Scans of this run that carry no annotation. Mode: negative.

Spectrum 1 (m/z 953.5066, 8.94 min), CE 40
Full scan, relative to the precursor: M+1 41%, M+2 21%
strong (>30%): 90.922 90.932 91.930 107.925 149.936 193.926
medium (5-30%): 67.909 93.946 109.941 192.928 214.839 341.363 410.424 458.256

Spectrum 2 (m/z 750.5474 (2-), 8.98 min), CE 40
strong (>30%): 329.249 750.544
medium (5-30%): 140.010 241.217 255.232 330.252 420.289 438.298 690.545
weak (<5%): 285.258 303.232 304.235 377.249 1401.271

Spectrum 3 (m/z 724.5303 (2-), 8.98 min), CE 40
strong (>30%): 303.233 724.531
medium (5-30%): 140.011 279.232 438.300 1169.899
weak (<5%): 114.250 253.004 362.989 420.288 981.430

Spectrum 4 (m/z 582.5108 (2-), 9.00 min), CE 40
strong (>30%): 536.505
medium (5-30%): 94.610 159.071 164.517 191.591 195.008 237.222 280.265 384.668 416.758 450.471

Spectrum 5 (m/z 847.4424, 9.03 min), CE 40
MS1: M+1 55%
strong (>30%): 78.957 539.210 755.434
medium (5-30%): 71.890 289.196 300.045 495.222 511.213 529.516

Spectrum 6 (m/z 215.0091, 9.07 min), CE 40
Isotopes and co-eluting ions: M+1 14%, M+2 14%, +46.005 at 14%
strong (>30%): 215.010
medium (5-30%): 116.994 128.994 144.008 166.992 194.987 195.006
weak (<5%): 73.928 79.980 126.999 130.994 157.122 175.000

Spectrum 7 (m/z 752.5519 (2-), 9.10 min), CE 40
strong (>30%): 330.251 752.552
medium (5-30%): 329.249 331.256 439.301
weak (<5%): 106.707 141.601 170.604 226.333 540.771

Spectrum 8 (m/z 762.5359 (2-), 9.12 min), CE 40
strong (>30%): 327.233 328.237 762.537
medium (5-30%): 140.010 283.243 284.247 285.248 329.240 451.304 452.304
weak (<5%): 196.037 255.236 333.615 450.294

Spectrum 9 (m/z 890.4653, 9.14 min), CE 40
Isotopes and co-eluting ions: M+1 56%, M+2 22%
strong (>30%): 78.957 179.891 196.894 890.462
medium (5-30%): 99.924 114.948 115.919 141.959 152.995 180.900 283.265 546.231 830.425 872.462

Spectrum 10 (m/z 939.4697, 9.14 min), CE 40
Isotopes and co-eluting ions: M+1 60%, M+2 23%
strong (>30%): 78.957 583.233
medium (5-30%): 155.901 196.038 252.956 270.967 283.264 288.978 480.308 537.230 539.243 555.240 627.202 847.457

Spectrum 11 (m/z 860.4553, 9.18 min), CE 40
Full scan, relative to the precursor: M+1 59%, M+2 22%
strong (>30%): 78.957 196.894 860.463
medium (5-30%): 99.924 179.892 255.264 302.295 413.284 421.117 501.927 516.220 744.567 800.415 842.451

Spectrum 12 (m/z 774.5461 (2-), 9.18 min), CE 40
strong (>30%): 329.248 774.546
medium (5-30%): 140.010 196.037 303.233 462.298 1463.956
weak (<5%): 153.841 172.399 478.762

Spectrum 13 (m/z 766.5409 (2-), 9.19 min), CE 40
strong (>30%): 255.232 331.266 766.539
medium (5-30%): 252.814 305.250 325.794 350.437 357.883 1233.736

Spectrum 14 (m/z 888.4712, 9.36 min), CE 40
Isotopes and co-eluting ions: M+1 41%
strong (>30%): 78.958 97.930 283.265 888.474
medium (5-30%): 113.925 177.897 194.900 474.486 789.642 870.465

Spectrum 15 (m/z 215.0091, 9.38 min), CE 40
strong (>30%): 215.010
medium (5-30%): 144.007 194.987
weak (<5%): 65.057 92.995 116.994 128.995 130.993 166.992 172.003

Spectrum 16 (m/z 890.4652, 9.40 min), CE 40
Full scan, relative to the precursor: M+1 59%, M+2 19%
strong (>30%): 78.957 99.924 179.891 196.894 283.265 890.465
medium (5-30%): 114.948 115.919 141.959 152.995 180.899 546.229 830.421 872.457

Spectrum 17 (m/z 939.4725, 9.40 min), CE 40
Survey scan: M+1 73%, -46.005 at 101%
strong (>30%): 78.957 583.236
medium (5-30%): 79.888 104.135 140.076 196.037 283.265 429.416 452.713 481.312 539.243 847.462

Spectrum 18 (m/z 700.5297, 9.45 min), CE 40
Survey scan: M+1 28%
strong (>30%): 279.233
medium (5-30%): 78.957 249.146 402.088 438.301 700.524
weak (<5%): 62.890 79.020 158.952 166.846 181.103

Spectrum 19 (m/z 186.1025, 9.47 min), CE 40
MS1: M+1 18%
strong (>30%): 186.103
medium (5-30%): 158.892 170.071
weak (<5%): 57.966 116.995 142.897 164.858 166.992

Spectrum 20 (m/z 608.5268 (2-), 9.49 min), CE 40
strong (>30%): 308.296 562.520
medium (5-30%): 91.700 93.375 96.721 118.366 118.376 142.006 201.233 220.271 286.714 583.859

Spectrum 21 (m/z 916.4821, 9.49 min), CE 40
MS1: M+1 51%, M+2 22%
strong (>30%): 78.957 99.924 196.895 309.279 916.488
medium (5-30%): 84.895 115.919 148.873 179.892 523.615 781.365

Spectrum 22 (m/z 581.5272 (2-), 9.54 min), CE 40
strong (>30%): 91.464 196.452 215.663 392.781 535.520

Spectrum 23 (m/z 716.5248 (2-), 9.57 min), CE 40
strong (>30%): 255.233 281.248 716.525
weak (<5%): 140.010 196.037 452.280 831.415

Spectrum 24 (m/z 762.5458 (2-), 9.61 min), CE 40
strong (>30%): 327.233 329.249 762.545
medium (5-30%): 140.010 255.234 283.242 434.306 450.298 452.313
weak (<5%): 261.214 546.132 838.760 1147.390 1452.066

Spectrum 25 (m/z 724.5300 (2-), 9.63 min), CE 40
strong (>30%): 279.233 305.248 724.531
medium (5-30%): 140.010 196.037 436.282 462.300
weak (<5%): 115.919 147.803 166.696 266.992 418.272 816.371 1022.037

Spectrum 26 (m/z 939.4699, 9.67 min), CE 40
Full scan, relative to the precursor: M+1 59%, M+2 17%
strong (>30%): 78.957 583.231
medium (5-30%): 80.075 196.037 213.247 539.240 847.461 929.273

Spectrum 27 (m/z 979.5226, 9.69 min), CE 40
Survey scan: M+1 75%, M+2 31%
strong (>30%): 90.922 90.932 91.930 107.925 149.936 193.926
medium (5-30%): 89.924 93.945 109.941 123.920 192.928 264.035 644.188 958.732

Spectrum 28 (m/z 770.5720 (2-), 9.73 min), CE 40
strong (>30%): 279.233 283.264 770.573
weak (<5%): 168.042 224.069 508.340

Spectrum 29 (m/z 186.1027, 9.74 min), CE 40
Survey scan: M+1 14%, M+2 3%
strong (>30%): 186.103
medium (5-30%): 170.072
weak (<5%): 64.006 92.994 99.004 116.994 142.897 145.076 158.892 166.991

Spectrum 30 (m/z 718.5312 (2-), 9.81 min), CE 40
strong (>30%): 255.234 256.235 281.247 282.252 283.254 718.531
medium (5-30%): 254.221 257.240 525.262 636.533 1082.051 1335.829
weak (<5%): 158.395 203.615

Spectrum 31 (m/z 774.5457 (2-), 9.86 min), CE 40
strong (>30%): 329.249 774.546
medium (5-30%): 140.010 196.038 283.243 285.258 327.236 462.298
weak (<5%): 260.188 464.316 467.031 474.363 611.523 1193.964

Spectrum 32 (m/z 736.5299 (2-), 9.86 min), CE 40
strong (>30%): 303.233 736.530
medium (5-30%): 140.011 253.254 259.244 450.299
weak (<5%): 138.097 196.037 374.400 432.292 540.903 658.321 1141.083 1175.574

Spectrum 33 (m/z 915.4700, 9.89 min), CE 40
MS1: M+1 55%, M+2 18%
strong (>30%): 78.957 583.235
medium (5-30%): 155.901 196.038 270.966 283.264 426.428 480.315 539.244 555.236 603.205 823.466
weak (<5%): 131.902

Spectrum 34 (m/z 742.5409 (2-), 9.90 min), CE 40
strong (>30%): 281.248 742.540
medium (5-30%): 279.234
weak (<5%): 140.011 478.293

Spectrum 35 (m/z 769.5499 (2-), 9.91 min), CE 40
strong (>30%): 304.236 305.239 769.552
medium (5-30%): 140.011 283.264 284.268 285.270 303.232 306.244 482.314
weak (<5%): 447.445 562.212 922.708 946.136

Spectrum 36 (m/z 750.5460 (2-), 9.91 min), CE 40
strong (>30%): 301.217 305.248 750.545
medium (5-30%): 140.010 466.330 854.167
weak (<5%): 132.370 202.622 389.595 400.631 405.282 727.271 900.751 1105.246

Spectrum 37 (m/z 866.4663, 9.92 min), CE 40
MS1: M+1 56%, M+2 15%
strong (>30%): 78.957 99.924 196.894 866.463
medium (5-30%): 114.948 115.919 141.959 152.994 179.891 180.899 283.265 764.535 806.425 848.461

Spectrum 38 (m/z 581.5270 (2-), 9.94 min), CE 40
strong (>30%): 83.876 93.809 116.230 128.476 175.658 219.709 535.521 615.810

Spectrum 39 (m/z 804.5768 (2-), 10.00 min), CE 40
strong (>30%): 255.233 281.249 744.557
medium (5-30%): 283.264 297.279 327.233
weak (<5%): 131.042 131.771 145.717 168.041 253.220 444.629

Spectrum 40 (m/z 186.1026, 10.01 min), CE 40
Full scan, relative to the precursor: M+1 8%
strong (>30%): 186.103
medium (5-30%): 170.072
weak (<5%): 51.054 116.994 117.905 142.897 145.075 158.892

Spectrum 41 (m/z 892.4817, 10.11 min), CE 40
strong (>30%): 78.958 297.280 327.233 832.587
medium (5-30%): 99.924 115.919 168.042 179.891 196.895 283.240 283.269 522.355 832.439 892.481

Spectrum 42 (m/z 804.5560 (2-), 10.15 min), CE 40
strong (>30%): 281.248 297.279 327.234 744.556 804.558
medium (5-30%): 140.010 255.233 283.242 494.328
weak (<5%): 168.040 196.037 203.636 400.199 883.589

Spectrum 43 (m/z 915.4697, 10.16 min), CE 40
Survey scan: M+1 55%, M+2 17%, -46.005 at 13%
strong (>30%): 78.957 583.234
medium (5-30%): 155.902 194.022 196.038 270.966 283.264 288.977 481.318 537.227 539.246 555.239 603.205 823.462

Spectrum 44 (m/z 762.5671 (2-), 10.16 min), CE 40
strong (>30%): 255.233 702.546
medium (5-30%): 329.249
weak (<5%): 140.010 196.038 224.069 284.265 327.236 361.995 371.714 446.302 450.294 464.315 1450.619

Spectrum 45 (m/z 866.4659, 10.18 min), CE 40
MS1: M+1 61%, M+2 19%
strong (>30%): 78.958 99.924 196.894 283.263 866.466
medium (5-30%): 114.948 115.919 141.959 152.994 179.891 303.232 546.233 806.425 848.462

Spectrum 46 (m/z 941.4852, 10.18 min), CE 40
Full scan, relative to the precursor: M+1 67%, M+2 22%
strong (>30%): 78.957 583.232
medium (5-30%): 138.099 196.037 227.055 252.955 270.967 323.112 539.244 555.234 585.226 613.309 629.217 849.472

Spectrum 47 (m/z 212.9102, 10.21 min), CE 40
strong (>30%): 118.923
medium (5-30%): 68.994 164.996 192.990 212.911
weak (<5%): 112.984 116.994 128.995 144.989 152.995 172.986 173.002 193.007

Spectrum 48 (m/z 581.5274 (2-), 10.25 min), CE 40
strong (>30%): 96.593 159.815 226.518 288.828 302.720 397.296 507.638 535.520

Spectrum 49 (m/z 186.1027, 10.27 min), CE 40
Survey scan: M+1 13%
strong (>30%): 186.103
medium (5-30%): 99.924 115.919 116.994 145.076 170.071
weak (<5%): 68.935 69.066 92.994 111.893 127.888 142.897 158.892 166.992

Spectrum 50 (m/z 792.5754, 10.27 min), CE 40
strong (>30%): 283.264 329.249
medium (5-30%): 78.957 140.011 255.233 480.310 732.553
weak (<5%): 59.012 196.037 269.249 285.261 303.232 309.281

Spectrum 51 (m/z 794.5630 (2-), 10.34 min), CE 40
strong (>30%): 330.252 794.565
medium (5-30%): 255.232 283.264 284.267 285.270 303.232 329.249 331.254 734.564
weak (<5%): 256.239 286.261 307.123 482.314

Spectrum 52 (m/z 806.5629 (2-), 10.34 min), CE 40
strong (>30%): 298.283 806.562
medium (5-30%): 115.919 140.010 255.232 281.247 282.252 297.279 299.288 327.233 328.237 329.239 435.610 746.568

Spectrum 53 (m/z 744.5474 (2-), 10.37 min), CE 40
strong (>30%): 279.233 280.236 281.239 744.548
medium (5-30%): 140.010 283.264 284.268 285.271
weak (<5%): 196.037 226.924 255.232 481.309 482.314 870.943

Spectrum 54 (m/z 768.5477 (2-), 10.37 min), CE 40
strong (>30%): 304.236 307.264 768.551
medium (5-30%): 140.010 279.232 281.248 283.264 284.267 285.269 303.232 305.239 309.280
weak (<5%): 196.037 1322.974

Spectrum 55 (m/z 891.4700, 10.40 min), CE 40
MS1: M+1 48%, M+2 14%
strong (>30%): 78.958 583.234
medium (5-30%): 140.010 187.891 194.022 196.037 226.835 252.957 400.995 539.244 579.203 742.543 799.321 799.465

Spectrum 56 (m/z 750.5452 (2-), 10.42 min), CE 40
strong (>30%): 331.265 750.545
medium (5-30%): 303.234 418.274 436.283
weak (<5%): 109.795 140.010 195.224 196.038 239.238 272.711 324.021 381.380 494.938

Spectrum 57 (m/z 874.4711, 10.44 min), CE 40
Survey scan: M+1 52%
strong (>30%): 78.957 179.891 196.895 874.472
medium (5-30%): 99.924 115.919 116.928 141.959 180.899 267.270 403.264 530.237 814.426 856.463

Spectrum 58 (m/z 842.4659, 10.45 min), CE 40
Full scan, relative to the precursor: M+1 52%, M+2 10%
strong (>30%): 78.957 99.924 196.894 279.232 842.465
medium (5-30%): 114.948 115.919 141.959 152.994 179.891 283.264 774.546 782.419 824.454

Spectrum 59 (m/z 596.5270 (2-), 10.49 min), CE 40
strong (>30%): 550.521
medium (5-30%): 83.304 84.815 96.601 294.280 419.978 520.503 633.960

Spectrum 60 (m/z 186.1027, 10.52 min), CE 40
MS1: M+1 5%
strong (>30%): 186.103
medium (5-30%): 116.994 166.992 170.071
weak (<5%): 74.907 90.935 94.922 99.924 142.897 145.076 177.161

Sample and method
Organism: Mus musculus
Instrument: Thermo Q Exactive Plus Orbitrap
Run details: time: 2 weeks post-surgery; genotype: Fgf21 floxed control (wild type); material: heart; treatment: sham surgery (control); method: negative ion mode, reversed phase C18
Data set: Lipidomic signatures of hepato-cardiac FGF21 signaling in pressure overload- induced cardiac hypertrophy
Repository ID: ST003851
